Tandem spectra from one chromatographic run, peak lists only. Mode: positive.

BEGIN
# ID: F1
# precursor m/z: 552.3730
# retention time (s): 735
(87.088, 739)
(103.078, 938)
(151.151, 711)
(202.951, 739)
(216.979, 682)
(295.128, 909)
(463.086, 711)
(512.137, 711)
(518.347, 995)
(552.373, 1000)
END

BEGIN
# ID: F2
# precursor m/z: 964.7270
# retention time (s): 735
(89.058, 121)
(117.093, 93)
(133.081, 118)
(441.270, 372)
(672.406, 102)
(878.479, 93)
(923.963, 105)
(946.650, 155)
(948.715, 139)
(964.724, 1000)
END

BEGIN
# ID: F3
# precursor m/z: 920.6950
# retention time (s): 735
(133.087, 186)
(313.307, 94)
(534.863, 69)
(577.368, 89)
(596.875, 79)
(795.447, 75)
(832.410, 73)
(903.677, 126)
(904.679, 97)
(920.689, 1000)
END

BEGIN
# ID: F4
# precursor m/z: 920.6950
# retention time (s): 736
(133.085, 59)
(299.153, 40)
(313.329, 62)
(319.156, 85)
(357.334, 51)
(397.240, 40)
(692.439, 55)
(903.681, 213)
(904.690, 50)
(920.692, 1000)
END

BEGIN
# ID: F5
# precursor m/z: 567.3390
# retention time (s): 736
(97.102, 897)
(203.132, 718)
(277.179, 1000)
(279.193, 897)
(364.311, 615)
(365.968, 795)
(431.313, 666)
(474.830, 666)
(505.379, 846)
(529.329, 666)
END

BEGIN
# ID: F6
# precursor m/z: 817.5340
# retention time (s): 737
(222.145, 76)
(267.013, 61)
(310.206, 205)
(559.114, 73)
(607.186, 67)
(704.783, 67)
(749.535, 110)
(755.394, 297)
(764.438, 101)
(817.531, 1000)
END

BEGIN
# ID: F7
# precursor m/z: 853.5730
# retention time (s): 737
(124.091, 25)
(581.103, 25)
(582.250, 29)
(653.216, 25)
(717.832, 40)
(771.011, 25)
(793.570, 28)
(845.023, 40)
(848.574, 29)
(853.572, 1000)
END

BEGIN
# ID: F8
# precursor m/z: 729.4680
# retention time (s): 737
(161.136, 1000)
(218.021, 560)
(240.875, 500)
(400.740, 520)
(449.320, 480)
(528.309, 600)
(529.372, 520)
(557.188, 520)
(589.483, 540)
(655.342, 900)
END

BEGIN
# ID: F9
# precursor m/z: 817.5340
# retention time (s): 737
(134.093, 434)
(200.130, 1000)
(259.167, 377)
(428.763, 377)
(537.330, 604)
(563.356, 491)
(590.480, 642)
(616.269, 754)
(772.572, 377)
(787.523, 377)
END

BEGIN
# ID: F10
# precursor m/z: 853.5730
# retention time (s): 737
(310.291, 54)
(593.609, 36)
(623.400, 94)
(644.610, 42)
(649.387, 54)
(654.705, 45)
(711.624, 77)
(740.988, 42)
(822.442, 34)
(853.572, 1000)
END

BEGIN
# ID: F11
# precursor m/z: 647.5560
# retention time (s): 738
(208.117, 568)
(210.152, 676)
(225.029, 946)
(233.810, 811)
(260.998, 595)
(305.150, 595)
(343.322, 1000)
(347.327, 892)
(587.490, 946)
(611.623, 622)
END

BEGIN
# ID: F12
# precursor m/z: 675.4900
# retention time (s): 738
(95.082, 640)
(117.091, 780)
(191.129, 500)
(201.127, 720)
(391.216, 520)
(403.251, 640)
(460.716, 940)
(495.266, 580)
(634.433, 1000)
(657.633, 540)
END

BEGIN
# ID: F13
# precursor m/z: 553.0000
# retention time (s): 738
(189.091, 775)
(218.089, 875)
(352.822, 700)
(467.216, 600)
(468.265, 600)
(474.023, 1000)
(511.330, 625)
(513.349, 650)
(536.363, 750)
(549.008, 625)
END

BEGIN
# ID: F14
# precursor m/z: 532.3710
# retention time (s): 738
(157.067, 87)
(171.113, 116)
(184.897, 121)
(194.098, 110)
(194.121, 1000)
(195.118, 229)
(253.161, 102)
(431.926, 127)
(472.245, 113)
(515.408, 118)
END

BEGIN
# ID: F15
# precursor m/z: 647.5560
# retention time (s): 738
(132.991, 845)
(260.097, 622)
(303.103, 978)
(357.082, 600)
(415.206, 756)
(573.319, 1000)
(601.473, 1000)
(613.409, 845)
(630.652, 733)
(631.496, 778)
END

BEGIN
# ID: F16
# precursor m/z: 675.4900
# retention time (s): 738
(80.026, 37)
(103.081, 33)
(142.053, 51)
(315.183, 37)
(332.225, 33)
(508.935, 31)
(616.502, 30)
(634.432, 43)
(634.549, 31)
(675.499, 1000)
END

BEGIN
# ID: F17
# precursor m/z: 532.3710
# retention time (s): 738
(163.020, 104)
(194.117, 1000)
(195.109, 78)
(195.119, 251)
(196.118, 97)
(248.136, 51)
(250.182, 51)
(359.269, 51)
(515.417, 67)
(532.363, 213)
END

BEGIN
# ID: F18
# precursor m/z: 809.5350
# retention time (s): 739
(268.194, 91)
(319.110, 64)
(463.767, 62)
(523.928, 52)
(530.125, 49)
(533.410, 49)
(765.449, 58)
(781.988, 99)
(783.526, 47)
(809.544, 1000)
END

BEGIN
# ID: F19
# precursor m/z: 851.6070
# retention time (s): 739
(175.144, 37)
(422.451, 78)
(529.988, 40)
(564.513, 29)
(608.239, 33)
(747.535, 32)
(768.472, 45)
(811.946, 29)
(817.546, 83)
(851.604, 1000)
END

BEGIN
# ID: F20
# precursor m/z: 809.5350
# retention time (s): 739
(392.080, 318)
(393.280, 68)
(409.209, 106)
(447.977, 77)
(487.319, 77)
(526.407, 62)
(640.519, 74)
(651.539, 80)
(768.268, 100)
(809.542, 1000)
END

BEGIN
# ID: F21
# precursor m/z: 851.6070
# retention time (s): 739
(151.114, 19)
(297.117, 25)
(504.925, 32)
(555.251, 22)
(578.547, 29)
(653.953, 41)
(749.847, 47)
(810.967, 53)
(834.182, 20)
(851.610, 1000)
END

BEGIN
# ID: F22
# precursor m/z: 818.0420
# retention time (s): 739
(175.140, 44)
(320.201, 60)
(396.180, 72)
(529.985, 54)
(608.294, 56)
(610.872, 74)
(618.712, 379)
(671.890, 58)
(750.563, 68)
(818.031, 1000)
END

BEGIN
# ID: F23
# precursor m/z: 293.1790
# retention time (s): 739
(91.054, 635)
(121.069, 603)
(143.084, 333)
(149.099, 492)
(210.130, 397)
(211.111, 428)
(220.211, 1000)
(222.123, 397)
(251.133, 413)
(265.188, 492)
END

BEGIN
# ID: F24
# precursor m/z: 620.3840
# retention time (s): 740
(114.137, 540)
(165.096, 680)
(259.176, 700)
(277.225, 1000)
(283.114, 500)
(340.361, 500)
(342.197, 540)
(481.432, 540)
(598.883, 640)
(601.365, 540)
END

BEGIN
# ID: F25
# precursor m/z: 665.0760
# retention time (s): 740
(256.836, 330)
(310.284, 372)
(325.288, 413)
(333.284, 385)
(395.836, 454)
(400.281, 317)
(416.248, 330)
(524.468, 349)
(524.488, 1000)
(563.324, 303)
END

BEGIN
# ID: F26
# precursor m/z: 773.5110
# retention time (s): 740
(238.855, 41)
(281.844, 59)
(317.105, 50)
(389.289, 35)
(573.339, 31)
(582.336, 32)
(613.492, 52)
(705.508, 53)
(705.534, 37)
(773.502, 1000)
END

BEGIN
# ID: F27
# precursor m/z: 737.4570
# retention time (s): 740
(327.048, 234)
(390.059, 269)
(413.154, 338)
(451.993, 186)
(456.235, 221)
(506.691, 338)
(593.949, 324)
(701.470, 248)
(708.752, 214)
(737.451, 1000)
END

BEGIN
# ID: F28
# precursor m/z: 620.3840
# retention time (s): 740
(175.027, 653)
(226.256, 673)
(348.083, 1000)
(379.193, 612)
(407.254, 633)
(414.170, 735)
(479.079, 673)
(488.048, 898)
(531.422, 714)
(601.318, 755)
END

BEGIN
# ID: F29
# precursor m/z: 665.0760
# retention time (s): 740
(255.164, 617)
(263.045, 851)
(295.193, 638)
(309.289, 660)
(344.698, 638)
(377.204, 1000)
(449.249, 596)
(619.765, 830)
(627.582, 553)
(635.404, 574)
END

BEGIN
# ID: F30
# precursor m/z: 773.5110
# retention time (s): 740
(231.162, 89)
(362.269, 89)
(377.080, 77)
(380.779, 89)
(396.240, 116)
(401.155, 81)
(516.987, 89)
(645.464, 81)
(684.977, 85)
(773.513, 1000)
END

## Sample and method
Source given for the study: cover crops
Preparation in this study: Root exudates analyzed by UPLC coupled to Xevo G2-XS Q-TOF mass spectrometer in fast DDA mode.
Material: root exudate
Study: CoverCrop RootExudates LCMS/MS DDA
